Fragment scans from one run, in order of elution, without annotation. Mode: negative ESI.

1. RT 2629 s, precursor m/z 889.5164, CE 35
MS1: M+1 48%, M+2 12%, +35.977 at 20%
# INTENSE
534.3798; 679.4396; 871.5591
# MODERATE
872.5170; 551.4260; 662.4113; 535.4949; 517.3392; 680.4696; 354.2781

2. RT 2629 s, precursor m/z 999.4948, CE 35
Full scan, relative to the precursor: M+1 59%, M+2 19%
# INTENSE
885.5732; 982.4237
# MODERATE
884.9204; 886.4808; 867.5858; 771.4663; 983.5081
# FAINT
477.4222; 608.4573; 478.3907

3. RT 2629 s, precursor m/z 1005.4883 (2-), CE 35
# INTENSE
984.4105; 844.1610
# MODERATE
822.2004; 991.3564; 975.4105; 985.1340; 982.3562; 962.4084; 976.1869; 969.5676

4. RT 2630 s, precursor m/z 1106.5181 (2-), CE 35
# INTENSE
1084.5845; 1075.6293
# MODERATE
1088.7976; 1082.5529; 1091.4998; 1687.6327; 1069.5594; 525.3397; 1062.5703
# FAINT
1066.7419

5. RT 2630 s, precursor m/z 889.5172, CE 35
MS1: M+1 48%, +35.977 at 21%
# INTENSE
534.3674; 679.4370; 871.5338
# MODERATE
872.5508; 551.4311; 535.3831; 662.5233; 517.3271; 680.4543; 354.2798

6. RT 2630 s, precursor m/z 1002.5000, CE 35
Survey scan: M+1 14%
# INTENSE
886.5154; 887.5107
# MODERATE
983.3628; 984.4502; 885.4985; 869.5853; 772.4411; 868.5343
# FAINT
773.3387; 609.5158

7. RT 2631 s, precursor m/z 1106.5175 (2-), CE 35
# INTENSE
1084.5763; 1075.5685
# MODERATE
1082.5397; 1088.8569; 1091.5737; 1687.7081; 1060.5149
# FAINT
525.3509; 1062.5389; 1069.4814

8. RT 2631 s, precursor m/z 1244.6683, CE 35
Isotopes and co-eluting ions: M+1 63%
# INTENSE
1226.5846
# MODERATE
771.4788; 1227.5753; 1209.7025; 1079.5601
# FAINT
1202.6389; 1037.5659; 789.4484; 643.5974; 1061.6299

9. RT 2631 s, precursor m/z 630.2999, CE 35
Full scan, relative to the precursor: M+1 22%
# INTENSE
540.3166
# MODERATE
570.4172; 612.4257
# FAINT
576.3450; 468.4534; 552.3826; 510.4409; 549.3826; 611.8098

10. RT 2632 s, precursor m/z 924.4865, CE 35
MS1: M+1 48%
# INTENSE
795.4394
# MODERATE
906.4426
# FAINT
728.4310; 508.4013; 552.2584; 680.3578; 880.5264; 456.4645; 862.5301; 440.4080

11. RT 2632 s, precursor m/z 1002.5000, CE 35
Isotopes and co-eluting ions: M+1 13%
# INTENSE
886.5359; 887.4897; 983.4193
# MODERATE
885.7524; 984.5403; 772.4402; 868.5708
# FAINT
869.5260; 884.6600; 478.3951

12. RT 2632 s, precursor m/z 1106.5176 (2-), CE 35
# INTENSE
1084.5847; 1075.4950
# MODERATE
1082.6304; 1091.5619; 1088.9131; 1076.1488; 1687.6901; 1060.6880; 1069.5735; 1045.2771

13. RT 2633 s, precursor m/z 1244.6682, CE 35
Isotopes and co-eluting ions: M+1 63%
# INTENSE
1226.6449
# MODERATE
771.4712; 1227.6285; 1079.4875; 1209.5956
# FAINT
789.4794; 1037.5645; 1202.5791; 643.5189; 1061.6494

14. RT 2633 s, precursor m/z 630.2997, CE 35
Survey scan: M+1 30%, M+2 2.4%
# INTENSE
540.3502
# MODERATE
570.3386; 612.4360; 549.2993
# FAINT
468.3838; 510.4137; 576.3627; 552.4186; 550.4136; 611.1973

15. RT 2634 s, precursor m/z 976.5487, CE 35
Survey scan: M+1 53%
# INTENSE
776.4803; 534.4080; 946.5745
# MODERATE
958.4832; 551.3721; 959.4922; 517.3306
# FAINT
411.3592; 441.3912; 662.5298

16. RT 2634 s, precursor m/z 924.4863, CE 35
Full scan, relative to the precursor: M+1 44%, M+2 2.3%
# INTENSE
795.4636
# MODERATE
906.4517
# FAINT
508.4456; 552.3173; 728.4576; 680.4752; 880.5184; 456.4333; 599.4516

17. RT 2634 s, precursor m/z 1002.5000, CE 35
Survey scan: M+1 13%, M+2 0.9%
# INTENSE
886.5616
# MODERATE
983.4113; 885.7306; 887.5156; 868.5651; 984.4919; 772.4672
# FAINT
884.7020; 478.4152; 771.4562

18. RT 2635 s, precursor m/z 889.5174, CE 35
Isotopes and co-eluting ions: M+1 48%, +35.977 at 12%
# INTENSE
535.4020; 872.5733; 534.3795; 680.4965; 873.5334
# MODERATE
552.4302; 663.4111; 518.4366; 551.4363; 536.4570

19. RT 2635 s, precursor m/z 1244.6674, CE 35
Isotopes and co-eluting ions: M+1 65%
# INTENSE
1226.6240
# MODERATE
771.4858; 1227.7070; 1079.5422; 1209.5756
# FAINT
789.4742; 1037.7773; 1202.6299; 643.5112; 1208.5581

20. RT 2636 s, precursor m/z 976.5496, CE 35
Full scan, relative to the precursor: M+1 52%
# INTENSE
776.4814; 534.4758; 946.5615
# MODERATE
958.5820; 551.4659; 959.5989; 517.3580
# FAINT
411.2639; 662.4487; 441.4690

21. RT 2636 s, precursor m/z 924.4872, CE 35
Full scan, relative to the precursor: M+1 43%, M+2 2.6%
# INTENSE
795.4696
# MODERATE
906.4201; 508.4625
# FAINT
552.3282; 728.4418; 680.4255; 880.6350; 456.3777; 440.4544; 599.5171

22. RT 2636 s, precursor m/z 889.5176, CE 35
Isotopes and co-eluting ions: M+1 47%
# INTENSE
535.4172; 872.5752; 680.4611; 534.4028; 873.5524
# MODERATE
552.4386; 663.4299; 551.5010; 679.4719; 518.4464

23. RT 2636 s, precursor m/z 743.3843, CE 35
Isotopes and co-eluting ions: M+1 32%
# INTENSE
725.4594
# MODERATE
707.3478; 354.2208; 724.7083; 483.4533; 241.0889
# FAINT
370.3445; 352.2358; 482.6755; 501.4285

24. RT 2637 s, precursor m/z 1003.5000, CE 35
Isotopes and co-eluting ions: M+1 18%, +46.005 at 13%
# INTENSE
887.5400; 888.5928; 984.4564
# MODERATE
886.5640; 985.4644; 869.5048; 773.4613; 772.5368; 885.4236
# FAINT
774.5052

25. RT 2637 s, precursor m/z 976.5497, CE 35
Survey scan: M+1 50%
# INTENSE
776.5104; 534.3779; 946.6517
# MODERATE
958.6319; 551.4005; 959.6140; 517.3611
# FAINT
411.3934; 324.2856; 957.6677

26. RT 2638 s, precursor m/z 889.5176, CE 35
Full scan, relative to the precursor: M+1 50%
# INTENSE
535.4155; 872.5344; 680.5077; 534.3921; 873.5605
# MODERATE
552.4135; 679.5369; 663.4302; 536.4199; 518.3967

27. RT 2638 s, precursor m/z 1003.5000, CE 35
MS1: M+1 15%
# INTENSE
887.5490; 888.6188
# MODERATE
984.3706; 886.6169; 985.4114; 885.5165; 869.5004
# FAINT
772.8013; 773.5037; 774.4538

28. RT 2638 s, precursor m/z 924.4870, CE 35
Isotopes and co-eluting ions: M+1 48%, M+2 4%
# INTENSE
796.5067; 795.4940
# MODERATE
907.5931; 868.5236; 552.2715; 906.4974
# FAINT
728.4897; 917.0939; 508.4517; 509.3769

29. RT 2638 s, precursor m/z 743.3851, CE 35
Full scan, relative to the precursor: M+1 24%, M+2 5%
# INTENSE
725.3447
# MODERATE
483.3361; 707.3814; 354.2508
# FAINT
241.1736; 370.2360; 352.1782; 501.3708; 482.3053; 614.3500

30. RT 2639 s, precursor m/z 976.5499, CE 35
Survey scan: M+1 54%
# INTENSE
776.5024; 534.4158; 946.6019
# MODERATE
959.5196; 777.5638; 947.6556; 551.4633; 958.5242; 535.4347; 517.3897

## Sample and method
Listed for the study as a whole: food metagenome, blank sample
Instrument: LTQ-FT (Thermo Fisher Scientific)
Sample: food: Cheeses (processed); organism: food metagenome
Dataset: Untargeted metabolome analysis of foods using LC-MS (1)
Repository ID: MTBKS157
